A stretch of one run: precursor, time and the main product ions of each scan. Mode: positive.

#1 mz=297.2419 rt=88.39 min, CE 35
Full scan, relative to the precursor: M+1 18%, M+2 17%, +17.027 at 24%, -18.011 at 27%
    (279.1906; 999)
    (239.1278; 57)
    (261.2789; 48)
    (233.1928; 46)
    (197.0037; 43)
    (251.2754; 41)

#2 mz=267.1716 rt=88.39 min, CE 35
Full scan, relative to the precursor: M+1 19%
    (210.8837; 999)
    (154.8701; 253)
    (249.1405; 39)

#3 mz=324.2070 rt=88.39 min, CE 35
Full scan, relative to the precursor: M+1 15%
    (268.1367; 999)
    (212.0763; 38)

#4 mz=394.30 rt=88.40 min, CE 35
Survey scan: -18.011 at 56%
    (376.1986; 999)
    (345.3029; 936)
    (377.1911; 392)
    (358.9861; 177)
    (357.9374; 121)
    (330.3995; 112)
    (165.0550; 110)
    (228.9739; 104)
    (257.1748; 102)
    (193.1326; 99)
    (341.1631; 93)
    (324.3765; 84)
    (283.8492; 82)
    (246.9169; 78)
    (362.1052; 75)
    (344.0284; 74)
    (379.1809; 57)
    (227.2772; 42)

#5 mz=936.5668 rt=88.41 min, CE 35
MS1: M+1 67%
    (919.3611; 999)
    (796.9765; 177)
    (822.3582; 142)
    (724.9161; 135)
    (417.1727; 85)
    (735.7249; 83)
    (397.2656; 78)
    (373.0800; 54)
    (831.5802; 51)

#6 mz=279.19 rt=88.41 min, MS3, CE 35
    (261.2742; 999)
    (221.0300; 502)
    (243.1149; 478)
    (155.0697; 314)
    (203.1071; 304)
    (147.1785; 180)
    (168.9409; 178)
    (112.9645; 160)
    (235.3647; 141)
    (123.0556; 138)
    (149.2059; 130)
    (167.1227; 112)
    (181.2002; 102)
    (237.2407; 100)
    (160.9940; 79)
    (219.0897; 76)
    (158.8700; 76)
    (195.1389; 74)

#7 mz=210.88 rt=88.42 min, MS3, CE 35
    (154.9093; 999)
    (98.8771; 231)

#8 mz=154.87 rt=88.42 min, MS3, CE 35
    (98.9318; 999)
    (151.8998; 289)

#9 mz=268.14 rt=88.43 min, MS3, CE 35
    (212.0690; 999)
    (252.1731; 70)

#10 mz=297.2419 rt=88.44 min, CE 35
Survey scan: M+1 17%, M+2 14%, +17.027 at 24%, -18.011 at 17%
    (279.1784; 999)
    (239.2127; 121)
    (197.1183; 61)
    (261.2644; 56)
    (211.1439; 42)
    (251.1591; 40)
    (243.0714; 32)
    (221.2724; 31)

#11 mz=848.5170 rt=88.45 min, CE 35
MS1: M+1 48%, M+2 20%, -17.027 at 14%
    (831.5742; 999)
    (830.8946; 814)
    (727.4235; 319)
    (494.7322; 228)
    (506.9409; 188)
    (311.2692; 162)
    (812.4002; 158)
    (374.7978; 149)
    (817.5555; 122)
    (352.9742; 83)
    (637.0886; 80)
    (329.0583; 67)
    (297.1836; 60)
    (655.6264; 60)
    (309.3493; 50)
    (457.2939; 50)
    (485.0339; 47)
    (362.3566; 44)

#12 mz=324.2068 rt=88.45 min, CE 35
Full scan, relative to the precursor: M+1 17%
    (268.1290; 999)

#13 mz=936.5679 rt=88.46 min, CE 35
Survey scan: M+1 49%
    (919.0839; 999)
    (840.7060; 316)
    (709.3154; 264)
    (787.5413; 264)
    (416.9507; 264)
    (919.7724; 231)
    (918.1644; 191)
    (310.9584; 163)
    (372.8165; 151)
    (356.3137; 119)
    (681.3609; 94)
    (831.3111; 91)
    (555.8749; 90)
    (771.4552; 58)
    (548.7512; 53)
    (353.3031; 49)
    (685.9727; 41)
    (394.9316; 33)

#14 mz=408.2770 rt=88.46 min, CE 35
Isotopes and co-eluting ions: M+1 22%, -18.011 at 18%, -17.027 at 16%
    (390.1801; 999)
    (391.3466; 976)
    (358.9717; 415)
    (373.1532; 395)
    (367.2985; 366)
    (385.0510; 348)
    (348.0233; 262)
    (189.0556; 257)
    (326.9948; 248)
    (245.0933; 176)
    (295.3701; 164)
    (232.9152; 157)
    (341.1832; 155)
    (121.9755; 140)
    (220.8698; 131)
    (308.9115; 130)
    (276.3258; 130)
    (369.3139; 124)

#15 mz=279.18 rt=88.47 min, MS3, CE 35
    (261.2516; 999)
    (243.2676; 368)
    (221.2482; 282)
    (203.1213; 155)
    (147.0130; 145)
    (237.3366; 138)
    (109.0535; 104)
    (183.0315; 100)
    (219.0609; 89)
    (161.1324; 87)
    (135.1221; 85)
    (139.0414; 83)
    (131.0684; 81)
    (189.0565; 79)
    (166.8334; 74)
    (121.1245; 60)
    (165.1136; 57)
    (168.9668; 55)

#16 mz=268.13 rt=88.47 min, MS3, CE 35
    (212.0406; 999)
    (252.1799; 80)

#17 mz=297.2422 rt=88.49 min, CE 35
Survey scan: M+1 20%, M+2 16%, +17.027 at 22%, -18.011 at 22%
    (279.2360; 999)
    (239.1493; 134)
    (261.1241; 57)
    (251.2001; 56)
    (237.2387; 49)
    (196.9579; 47)
    (243.2882; 43)
    (211.2422; 36)
    (256.9892; 33)

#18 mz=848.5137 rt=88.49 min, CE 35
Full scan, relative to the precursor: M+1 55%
    (831.3768; 999)
    (727.5661; 98)
    (373.3535; 83)
    (725.7839; 66)
    (549.3419; 52)
    (787.1163; 51)
    (505.1334; 49)
    (311.3033; 41)
    (313.0490; 37)
    (529.3469; 31)
    (397.1603; 31)

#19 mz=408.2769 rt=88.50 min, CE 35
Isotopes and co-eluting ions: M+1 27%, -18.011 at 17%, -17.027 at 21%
    (389.8939; 999)
    (343.0625; 523)
    (359.4276; 452)
    (323.2194; 450)
    (372.8658; 440)
    (391.1866; 440)
    (372.1588; 327)
    (377.2372; 311)
    (240.0022; 308)
    (341.3584; 274)
    (315.3130; 227)
    (271.2962; 220)
    (355.7081; 190)
    (155.0570; 185)
    (330.2792; 181)
    (357.2584; 178)
    (367.1888; 165)
    (236.0422; 160)

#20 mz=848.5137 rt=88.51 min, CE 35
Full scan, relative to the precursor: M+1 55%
    (831.4464; 999)
    (832.3849; 738)
    (788.2291; 130)
    (373.1582; 129)
    (640.5423; 92)
    (249.1142; 64)
    (311.0820; 56)
    (417.1473; 56)
    (374.8807; 55)
    (568.4300; 47)
    (425.3216; 45)
    (385.1924; 44)
    (398.2538; 44)
    (726.3165; 44)
    (638.2728; 42)
    (374.0526; 40)
    (416.4518; 40)
    (267.0046; 38)

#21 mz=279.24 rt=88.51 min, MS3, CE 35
    (261.1936; 999)
    (243.2923; 781)
    (237.3048; 781)
    (161.1920; 357)
    (183.1004; 353)
    (155.1640; 328)
    (165.3210; 289)
    (202.9466; 276)
    (168.9839; 239)
    (221.0561; 231)
    (133.0220; 170)
    (149.0075; 140)
    (193.1725; 108)
    (120.9543; 101)
    (251.4973; 99)
    (145.1373; 97)
    (233.0962; 95)
    (191.1204; 94)

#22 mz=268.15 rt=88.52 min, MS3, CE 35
    (212.1223; 999)
    (252.1411; 50)

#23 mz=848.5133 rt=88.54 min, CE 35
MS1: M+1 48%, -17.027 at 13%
    (831.2681; 999)
    (373.2343; 129)
    (727.2178; 75)
    (786.9161; 72)
    (567.4171; 72)
    (353.1245; 49)
    (744.0224; 30)

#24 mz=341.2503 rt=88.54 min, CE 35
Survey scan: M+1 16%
    (323.3160; 999)
    (247.2437; 42)
    (305.2161; 42)
    (186.9125; 39)

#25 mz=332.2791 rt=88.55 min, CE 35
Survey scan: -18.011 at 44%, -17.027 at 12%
    (314.8477; 999)
    (279.2962; 669)
    (314.1003; 567)
    (254.1826; 285)
    (227.2197; 279)
    (253.2121; 255)
    (283.2863; 216)
    (225.1330; 215)
    (301.1624; 203)
    (221.1461; 196)
    (296.1656; 190)
    (243.3066; 108)
    (239.2763; 106)
    (286.1863; 98)
    (291.1665; 96)
    (195.1927; 95)
    (173.1957; 92)
    (152.9543; 79)

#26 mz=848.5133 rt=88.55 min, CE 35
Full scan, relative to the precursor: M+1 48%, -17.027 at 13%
    (832.4767; 999)
    (831.5406; 597)
    (594.0789; 109)
    (505.2357; 97)
    (727.1337; 79)
    (814.3218; 77)
    (311.1149; 76)
    (779.0816; 72)
    (353.2245; 68)
    (309.0984; 68)
    (728.3892; 53)
    (373.1132; 49)
    (715.5739; 42)
    (529.3172; 41)
    (458.9540; 41)
    (417.2213; 40)
    (697.6306; 40)
    (461.0193; 38)

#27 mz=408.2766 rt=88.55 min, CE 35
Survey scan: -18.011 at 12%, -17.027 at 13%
    (390.2721; 999)
    (341.2591; 244)
    (362.1801; 183)
    (183.1145; 160)
    (377.2510; 140)
    (132.8229; 117)
    (363.9436; 107)
    (373.1134; 91)
    (359.1040; 89)
    (281.0317; 89)
    (391.3266; 86)
    (372.1836; 79)
    (197.0819; 74)
    (211.0557; 73)
    (156.8516; 69)
    (215.2404; 69)
    (343.7941; 65)
    (380.0180; 60)

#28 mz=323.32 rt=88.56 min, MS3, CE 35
    (305.2984; 999)
    (183.0592; 599)
    (197.1534; 405)
    (247.3372; 245)
    (168.9576; 245)
    (287.3690; 218)
    (245.2000; 215)
    (295.3994; 189)
    (277.3000; 104)
    (165.0191; 79)
    (205.1818; 65)
    (117.0761; 62)
    (149.1326; 52)
    (119.0125; 52)
    (249.3879; 50)
    (121.0525; 46)
    (211.2444; 46)
    (151.0590; 45)

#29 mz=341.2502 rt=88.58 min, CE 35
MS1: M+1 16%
    (323.3399; 999)
    (247.0757; 32)

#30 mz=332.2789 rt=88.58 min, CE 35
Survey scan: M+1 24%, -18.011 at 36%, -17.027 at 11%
    (315.2448; 999)
    (300.8485; 814)
    (314.1216; 625)
    (195.2274; 480)
    (278.9568; 405)
    (225.0811; 328)
    (208.7669; 279)
    (227.2705; 254)
    (197.1307; 249)
    (297.1141; 188)
    (223.2253; 159)
    (221.1643; 126)
    (129.0461; 121)
    (161.2086; 118)
    (279.7132; 118)
    (267.1328; 92)
    (134.8869; 83)
    (130.8813; 69)

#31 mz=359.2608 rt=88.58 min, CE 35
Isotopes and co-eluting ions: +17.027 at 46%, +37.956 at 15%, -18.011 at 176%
    (341.3086; 999)
    (265.2998; 124)
    (323.3063; 41)
    (310.1922; 39)
    (247.2348; 37)
    (206.1488; 35)

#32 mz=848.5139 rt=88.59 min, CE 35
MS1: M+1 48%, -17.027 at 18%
    (831.3194; 999)
    (832.4105; 651)
    (373.1848; 186)
    (419.3878; 61)
    (398.1183; 61)
    (788.1804; 60)
    (743.7842; 53)
    (729.4752; 53)
    (637.1085; 50)
    (593.4216; 44)
    (549.1014; 44)
    (314.1526; 43)
    (460.5629; 41)
    (725.0582; 37)
    (271.1325; 37)
    (359.0547; 35)
    (323.0123; 34)
    (787.2725; 34)

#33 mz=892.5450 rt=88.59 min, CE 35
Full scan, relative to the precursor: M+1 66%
    (875.4691; 999)
    (373.0803; 163)
    (831.4684; 140)
    (874.2622; 102)
    (617.8807; 93)
    (351.0327; 56)
    (461.2149; 56)
    (529.8815; 54)
    (357.2704; 49)
    (416.6855; 46)
    (521.4313; 46)
    (743.1767; 36)
    (836.9702; 35)
    (460.4181; 33)

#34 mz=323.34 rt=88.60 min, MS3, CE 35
    (305.3127; 999)
    (183.0547; 538)
    (197.1157; 486)
    (169.1043; 219)
    (157.0485; 186)
    (287.1974; 152)
    (147.1117; 142)
    (281.3431; 141)
    (176.6986; 132)
    (295.2655; 123)
    (245.4915; 120)
    (247.4134; 110)
    (171.1385; 110)
    (205.0227; 88)
    (241.2449; 81)
    (175.1306; 59)
    (293.4263; 55)
    (163.1927; 51)

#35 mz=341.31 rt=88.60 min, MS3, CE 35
    (323.3715; 999)
    (251.3148; 585)
    (247.2447; 459)
    (233.1650; 421)
    (173.0462; 360)
    (135.1305; 301)
    (121.0910; 267)
    (285.2173; 229)
    (159.0243; 199)
    (186.8247; 185)
    (119.0626; 161)
    (151.0323; 134)
    (162.9775; 133)
    (149.2024; 130)
    (258.9997; 118)
    (271.2456; 93)
    (235.1675; 77)
    (322.7087; 63)

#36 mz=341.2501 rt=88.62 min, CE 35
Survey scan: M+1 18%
    (323.2690; 999)

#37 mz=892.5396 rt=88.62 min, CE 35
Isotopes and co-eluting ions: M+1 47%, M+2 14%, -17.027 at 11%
    (875.3777; 999)
    (771.2708; 174)
    (743.3577; 83)
    (874.7689; 79)
    (373.3038; 67)
    (787.3439; 46)
    (831.1767; 34)
    (784.6326; 32)
    (485.0511; 31)
    (311.2975; 31)

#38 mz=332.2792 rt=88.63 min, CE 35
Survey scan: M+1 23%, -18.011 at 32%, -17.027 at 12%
    (315.2084; 999)
    (283.0210; 591)
    (279.3297; 577)
    (254.9188; 436)
    (313.7889; 419)
    (297.1763; 311)
    (301.0805; 281)
    (225.1362; 261)
    (287.3070; 190)
    (239.2667; 129)
    (253.9502; 117)
    (290.9861; 114)
    (295.7172; 105)
    (155.0662; 102)
    (237.7625; 88)
    (277.2714; 88)
    (182.9590; 87)
    (148.8463; 74)

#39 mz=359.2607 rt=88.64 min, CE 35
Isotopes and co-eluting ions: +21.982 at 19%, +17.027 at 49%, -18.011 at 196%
    (341.3020; 999)
    (251.3146; 305)
    (265.1586; 178)
    (315.2705; 85)
    (247.1177; 62)

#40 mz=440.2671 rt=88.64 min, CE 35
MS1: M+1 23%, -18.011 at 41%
    (422.2150; 999)
    (421.1970; 485)
    (353.2288; 367)
    (387.3021; 290)
    (409.2775; 159)
    (279.1459; 158)
    (339.1937; 156)
    (404.2807; 153)
    (135.1054; 113)
    (394.9816; 108)
    (192.8748; 92)
    (224.9677; 87)
    (173.1732; 85)
    (431.1577; 85)
    (327.1597; 81)
    (366.1804; 80)
    (356.8136; 80)
    (364.1263; 79)

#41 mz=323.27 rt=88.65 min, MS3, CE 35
    (305.2181; 999)
    (183.0690; 884)
    (169.0911; 551)
    (245.3521; 275)
    (197.1693; 252)
    (281.3186; 224)
    (165.1436; 216)
    (135.1530; 160)
    (307.2146; 153)
    (287.3126; 148)
    (255.1180; 144)
    (195.3212; 138)
    (211.0860; 137)
    (161.1172; 117)
    (303.3664; 112)
    (295.4409; 110)
    (156.8780; 108)
    (132.9356; 107)

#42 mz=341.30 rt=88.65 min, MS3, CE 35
    (323.2528; 999)
    (187.1850; 277)
    (233.4627; 267)
    (251.3235; 239)
    (134.8499; 160)
    (149.1457; 151)
    (158.8256; 145)
    (247.3523; 140)
    (173.0490; 91)
    (273.1573; 88)
    (122.9801; 62)
    (292.8857; 55)
    (165.3251; 53)
    (215.1146; 46)
    (211.1908; 44)
    (139.1373; 42)
    (185.1742; 42)
    (313.2206; 36)

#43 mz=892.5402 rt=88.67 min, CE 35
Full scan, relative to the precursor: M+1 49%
    (875.6229; 999)
    (874.9780; 573)
    (485.1829; 231)
    (337.1663; 135)
    (681.4016; 70)
    (416.8989; 69)
    (529.2226; 60)
    (507.2047; 58)
    (445.3992; 44)
    (873.1584; 44)
    (415.0571; 36)
    (400.4211; 33)
    (329.1044; 31)

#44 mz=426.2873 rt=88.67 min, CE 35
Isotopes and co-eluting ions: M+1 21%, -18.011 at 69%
    (408.1955; 999)
    (380.4387; 199)
    (357.2487; 188)
    (409.1219; 146)
    (262.9858; 128)
    (372.7236; 107)
    (381.3047; 76)
    (390.2256; 63)
    (297.2734; 57)
    (332.2111; 57)
    (362.9708; 42)
    (368.3395; 34)

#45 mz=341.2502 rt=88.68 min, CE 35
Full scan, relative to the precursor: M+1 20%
    (325.2838; 999)
    (271.2888; 124)
    (324.1347; 63)
    (307.2653; 55)
    (249.1977; 48)
    (301.2407; 39)

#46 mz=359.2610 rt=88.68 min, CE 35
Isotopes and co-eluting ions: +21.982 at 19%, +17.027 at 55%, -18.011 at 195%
    (341.2060; 999)
    (265.0758; 85)
    (313.2685; 53)
    (229.1998; 51)
    (345.9179; 43)
    (317.7279; 42)
    (187.0526; 38)
    (311.3764; 37)

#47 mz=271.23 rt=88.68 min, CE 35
    (253.1568; 999)

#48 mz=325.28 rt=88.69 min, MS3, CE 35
    (307.2433; 999)
    (185.1217; 295)
    (289.1478; 198)
    (247.1535; 172)
    (155.0899; 113)
    (178.9169; 100)
    (169.0514; 82)
    (195.1891; 74)
    (172.1935; 74)
    (192.8370; 72)
    (297.3892; 67)
    (243.2151; 56)
    (182.8490; 56)
    (265.4727; 53)
    (130.9579; 50)
    (257.3428; 46)
    (135.1677; 44)
    (171.0760; 43)

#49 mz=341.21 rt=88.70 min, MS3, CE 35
    (323.4297; 999)
    (251.2744; 682)
    (233.2363; 609)
    (247.1775; 430)
    (135.0935; 361)
    (159.0826; 185)
    (299.2653; 163)
    (121.2403; 155)
    (173.0647; 114)
    (186.9908; 105)
    (165.0114; 90)
    (215.0520; 72)
    (133.0026; 70)
    (130.6250; 61)
    (242.9209; 59)
    (261.0172; 53)
    (145.0120; 53)
    (213.3333; 45)

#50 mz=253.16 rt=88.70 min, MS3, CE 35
    (235.1194; 999)
    (217.2137; 346)
    (178.9495; 237)
    (165.0533; 222)
    (125.0441; 150)
    (97.0862; 148)
    (158.9509; 82)
    (111.0788; 66)
    (193.4031; 66)
    (112.8517; 53)
    (137.3297; 49)
    (129.0600; 41)
    (127.2575; 41)
    (169.1416; 40)
    (210.5194; 39)
    (242.8953; 36)

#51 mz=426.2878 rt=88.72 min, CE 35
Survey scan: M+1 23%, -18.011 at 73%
    (408.1802; 999)
    (339.2311; 368)
    (281.1701; 213)
    (409.3347; 158)
    (391.1753; 136)
    (229.1819; 126)
    (353.0014; 100)
    (377.2555; 94)
    (366.1971; 91)
    (211.1559; 90)
    (154.9640; 80)
    (197.1619; 80)
    (325.7990; 78)
    (357.1421; 65)
    (359.4384; 63)
    (380.4399; 63)
    (328.6926; 63)
    (216.8399; 60)

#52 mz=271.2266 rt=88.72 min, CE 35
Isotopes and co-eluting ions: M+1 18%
    (253.0957; 999)
    (235.1510; 34)

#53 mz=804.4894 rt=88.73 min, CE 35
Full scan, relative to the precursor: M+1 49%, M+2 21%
    (787.3170; 999)
    (786.6916; 132)
    (683.5035; 130)
    (373.1725; 98)
    (743.4431; 77)
    (769.3473; 74)
    (699.4743; 53)

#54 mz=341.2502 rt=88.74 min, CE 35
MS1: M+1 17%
    (325.2730; 999)
    (271.3404; 70)
    (301.8212; 56)
    (181.2293; 49)
    (247.1776; 34)

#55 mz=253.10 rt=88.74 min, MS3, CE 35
    (235.2945; 999)
    (217.4098; 790)
    (132.5805; 212)
    (146.8092; 209)
    (193.0863; 197)
    (161.2127; 192)
    (151.3138; 191)
    (210.7728; 159)
    (128.6940; 141)
    (197.3208; 106)
    (139.0817; 85)
    (189.1626; 69)
    (205.0645; 48)
    (125.0511; 44)
    (122.8204; 42)

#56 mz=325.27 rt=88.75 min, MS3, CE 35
    (307.2479; 999)
    (247.0592; 320)
    (157.1778; 158)
    (171.1071; 106)
    (167.1508; 94)
    (122.6692; 78)
    (185.0513; 74)
    (183.2281; 64)
    (242.8828; 61)
    (153.1360; 49)
    (267.4047; 46)
    (184.3212; 41)
    (119.2284; 39)
    (141.0102; 39)
    (265.4244; 38)
    (117.0413; 35)
    (151.1628; 34)
    (168.9074; 34)

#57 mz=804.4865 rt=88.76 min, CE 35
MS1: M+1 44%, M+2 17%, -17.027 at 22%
    (787.2934; 999)
    (373.2383; 177)
    (683.2534; 105)
    (427.4264; 67)
    (309.2030; 59)
    (699.3898; 54)
    (396.9473; 53)
    (566.0504; 53)
    (328.7123; 48)
    (654.8383; 42)
    (458.5394; 37)
    (743.4653; 36)

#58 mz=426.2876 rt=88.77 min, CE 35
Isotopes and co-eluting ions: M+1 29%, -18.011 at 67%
    (408.2290; 999)
    (357.3375; 235)
    (397.6654; 175)
    (378.0631; 169)
    (377.1035; 131)
    (385.1414; 126)
    (316.9906; 123)
    (339.1158; 107)
    (331.8578; 99)
    (197.1057; 95)
    (398.2727; 80)
    (390.1768; 78)
    (333.2967; 77)
    (293.3246; 71)
    (305.9447; 64)
    (281.3167; 58)
    (335.7792; 58)
    (283.1894; 55)

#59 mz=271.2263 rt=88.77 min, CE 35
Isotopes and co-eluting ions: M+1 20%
    (253.0991; 999)

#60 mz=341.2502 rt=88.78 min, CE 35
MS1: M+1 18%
    (325.3717; 999)
    (307.1450; 82)
    (271.2516; 79)
    (122.9564; 31)
    (301.3489; 31)

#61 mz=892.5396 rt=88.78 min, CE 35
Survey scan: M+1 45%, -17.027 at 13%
    (876.3926; 999)
    (875.4006; 654)
    (772.1422; 174)
    (373.2723; 90)
    (665.5612; 79)
    (416.8244; 70)
    (594.0485; 54)
    (339.9648; 50)
    (655.3785; 46)
    (418.0334; 42)
    (682.2126; 40)
    (832.2836; 40)
    (441.1288; 40)
    (267.1939; 38)
    (652.7908; 37)
    (297.2134; 36)
    (386.3675; 33)
    (309.2404; 31)

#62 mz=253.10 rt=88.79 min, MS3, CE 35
    (217.2429; 999)
    (235.3396; 988)
    (179.0894; 810)
    (153.1442; 684)
    (150.9023; 478)
    (177.1262; 368)
    (119.1954; 331)
    (197.3340; 305)
    (193.2723; 267)
    (169.0951; 260)
    (135.2227; 202)
    (83.1213; 157)
    (211.2998; 101)
    (147.1326; 101)

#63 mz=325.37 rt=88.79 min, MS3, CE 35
    (307.2701; 999)
    (247.2441; 263)
    (171.1036; 177)
    (288.9233; 135)
    (297.4087; 130)
    (271.3022; 129)
    (184.8828; 98)
    (296.2426; 94)
    (313.2750; 82)
    (169.1035; 75)
    (116.9174; 70)
    (195.0282; 69)
    (245.1400; 59)
    (213.3220; 57)
    (230.9698; 41)
    (249.2250; 39)
    (128.9135; 37)
    (141.1262; 37)

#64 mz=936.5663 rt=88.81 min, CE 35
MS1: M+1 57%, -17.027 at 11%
    (919.3929; 999)
    (401.0464; 188)
    (875.3432; 130)
    (815.2069; 91)
    (397.1211; 76)
    (373.1621; 70)
    (313.0191; 59)
    (734.5978; 55)
    (415.4080; 47)
    (470.5186; 46)
    (899.7321; 40)
    (291.1139; 37)
    (353.4283; 35)
    (681.1189; 32)

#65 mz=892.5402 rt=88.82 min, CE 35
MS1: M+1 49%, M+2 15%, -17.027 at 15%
    (876.4452; 999)
    (875.6351; 502)
    (373.0945; 466)
    (874.8751; 272)
    (417.1014; 236)
    (726.1016; 222)
    (653.2739; 134)
    (487.0200; 134)
    (568.4528; 129)
    (772.6328; 107)
    (788.6245; 102)
    (771.3749; 75)
    (549.4789; 54)

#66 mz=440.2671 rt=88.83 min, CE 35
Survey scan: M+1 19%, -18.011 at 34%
    (423.2503; 999)
    (422.2411; 484)
    (409.2634; 177)
    (421.0267; 167)
    (355.7814; 87)
    (404.9688; 82)
    (391.1624; 81)
    (243.2776; 72)
    (404.2601; 62)
    (235.1830; 57)
    (179.2317; 55)
    (181.0941; 54)
    (353.3878; 48)
    (277.0887; 41)
    (351.1529; 41)
    (431.3521; 38)
    (403.0070; 38)
    (157.0919; 36)

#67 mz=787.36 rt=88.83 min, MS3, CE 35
    (235.1099; 999)
    (271.1443; 727)
    (683.7336; 639)
    (402.6995; 626)
    (730.9710; 624)
    (311.4818; 593)
    (743.5737; 592)
    (283.0410; 484)
    (313.0176; 456)
    (549.2327; 421)
    (769.1985; 406)
    (359.2914; 406)
    (381.2994; 389)
    (637.1334; 374)
    (373.0543; 367)
    (726.8670; 328)
    (440.4591; 249)
    (611.0931; 238)

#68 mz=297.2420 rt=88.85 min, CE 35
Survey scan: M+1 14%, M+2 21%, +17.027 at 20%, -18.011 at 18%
    (279.1681; 999)
    (239.2596; 145)
    (225.1784; 68)
    (196.9877; 51)
    (280.2645; 47)
    (261.2046; 44)
    (213.0383; 36)
    (251.1633; 35)
    (211.1359; 33)
    (199.1331; 30)

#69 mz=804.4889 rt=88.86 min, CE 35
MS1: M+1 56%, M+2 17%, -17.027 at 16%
    (787.3121; 999)
    (788.3562; 566)
    (683.3128; 83)
    (744.6897; 74)
    (373.2440; 65)
    (549.2938; 54)
    (309.1884; 42)
    (700.2693; 38)
    (681.3569; 35)
    (743.1181; 34)
    (353.1161; 34)

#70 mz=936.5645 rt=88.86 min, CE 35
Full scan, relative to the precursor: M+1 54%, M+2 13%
    (919.2601; 999)
    (822.2061; 281)
    (373.2434; 202)
    (414.2789; 153)
    (417.0333; 151)
    (679.5022; 127)
    (571.6159; 123)
    (681.4893; 72)
    (484.9863; 61)
    (787.7234; 60)
    (622.3297; 54)
    (528.0313; 45)
    (814.9764; 39)
    (655.3823; 36)

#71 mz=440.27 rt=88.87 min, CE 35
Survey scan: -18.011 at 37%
    (423.3550; 999)
    (422.3344; 586)
    (421.1818; 152)
    (295.2733; 94)
    (404.9555; 75)
    (245.2404; 72)
    (371.1420; 64)
    (283.2142; 57)
    (239.2198; 54)
    (366.2937; 46)
    (151.1304; 44)
    (270.2022; 42)
    (186.9211; 42)
    (399.0385; 41)
    (339.1422; 40)
    (393.6829; 38)
    (230.7690; 35)
    (207.0905; 34)

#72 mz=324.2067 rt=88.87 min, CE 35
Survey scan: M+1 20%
    (268.2350; 999)
    (212.1749; 32)

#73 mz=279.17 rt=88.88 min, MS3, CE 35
    (221.2024; 999)
    (261.2174; 544)
    (243.2575; 341)
    (151.1696; 280)
    (235.1653; 251)
    (203.3780; 249)
    (163.1274; 240)
    (237.1417; 216)
    (182.9870; 169)
    (91.1679; 152)
    (164.7698; 126)
    (175.0167; 115)
    (233.3653; 99)
    (196.8716; 99)
    (195.1200; 91)
    (95.0113; 88)
    (242.2628; 86)
    (209.1570; 83)

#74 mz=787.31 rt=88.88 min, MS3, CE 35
    (768.9613; 999)
    (246.9534; 840)
    (611.5842; 758)
    (595.3737; 508)
    (743.7407; 465)
    (309.1427; 310)
    (373.0192; 241)
    (517.3955; 230)
    (724.8724; 175)
    (417.1021; 143)
    (315.1351; 143)

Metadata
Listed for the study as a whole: food metagenome, blank sample
Instrument: LTQ-FT (Thermo Fisher Scientific)
Sample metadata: food: Yogurt; organism: food metagenome
Dataset: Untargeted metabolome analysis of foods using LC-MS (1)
